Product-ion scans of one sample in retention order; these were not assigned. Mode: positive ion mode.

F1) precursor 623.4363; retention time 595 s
      m/e    I(rel)
-------------------
  369.043      0.51
  423.188      0.94
  477.181      0.49
  495.216      0.37
  551.248      0.89
  569.213      1.00
  576.157      0.40
  578.238      0.60
  604.260      0.45
  605.190      0.71

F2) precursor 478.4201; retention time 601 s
      m/e    I(rel)
-------------------
  337.253      1.00
  338.232      0.21
  433.331      0.10
  459.200      0.07
  460.243      0.47
  461.271      0.14
  462.230      0.09

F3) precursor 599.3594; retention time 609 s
      m/e    I(rel)
-------------------
  203.014      0.52
  412.391      0.18
  555.192      0.46
  556.218      0.19
  579.213      0.17
  580.272      0.38
  581.272      0.16
  582.390      1.00
  583.464      0.91
  584.453      0.45

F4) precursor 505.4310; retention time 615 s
      m/e    I(rel)
-------------------
  191.135      1.00
  297.186      0.10
  307.200      0.20
  325.179      0.41
  326.183      0.09
  343.213      0.17
  403.165      0.05
  487.237      0.20
  489.087      0.26
  489.261      0.13

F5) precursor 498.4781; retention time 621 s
      m/e    I(rel)
-------------------
  236.102      0.10
  480.350      1.00
  481.330      0.32
  482.377      0.07

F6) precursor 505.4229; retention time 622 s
      m/e    I(rel)
-------------------
  191.164      0.14
  279.204      0.14
  307.183      0.63
  308.210      0.17
  325.200      1.00
  326.184      0.23
  343.179      0.29
  469.210      0.13
  487.192      0.22
  488.226      0.05

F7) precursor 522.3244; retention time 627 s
      m/e    I(rel)
-------------------
  184.054      1.00
  325.120      0.09
  343.192      0.04
  417.284      0.07
  433.267      0.30
  434.265      0.12
  504.331      0.96
  505.254      0.35
  506.200      0.05

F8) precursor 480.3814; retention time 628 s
      m/e    I(rel)
-------------------
  339.248      1.00
  340.286      0.27
  446.346      0.05
  462.250      0.10
  464.379      0.11

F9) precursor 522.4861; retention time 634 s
      m/e    I(rel)
-------------------
  184.060      0.36
  504.329      1.00
  505.288      0.28

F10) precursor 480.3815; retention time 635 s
      m/e    I(rel)
-------------------
  339.254      0.44
  340.254      0.14
  419.222      0.05
  462.239      1.00
  463.218      0.17

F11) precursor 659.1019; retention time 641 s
      m/e    I(rel)
-------------------
  247.101      0.57
  287.223      0.59
  412.258      0.47
  497.274      0.55
  499.303      0.48
  556.205      0.69
  616.362      0.43
  640.249      1.00
  641.272      0.48
  642.311      0.56

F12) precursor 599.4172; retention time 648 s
      m/e    I(rel)
-------------------
  436.153      0.23
  436.405      0.32
  493.215      0.49
  512.211      0.27
  513.160      0.25
  537.238      0.28
  555.316      0.89
  556.249      0.23
  581.336      1.00
  582.434      0.50

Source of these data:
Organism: Fungi
Instrument: amaZon X
Preparation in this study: Crude extracts of fungal strains in pure culture analysed by UPLC-ESI-MS/MS on an amaZon X ion trap.
Material: crude extract of pure fungal culture
Method: UPLC-ESI-MS/MS, amaZon X
Setting: root endosphere isolate
Dataset: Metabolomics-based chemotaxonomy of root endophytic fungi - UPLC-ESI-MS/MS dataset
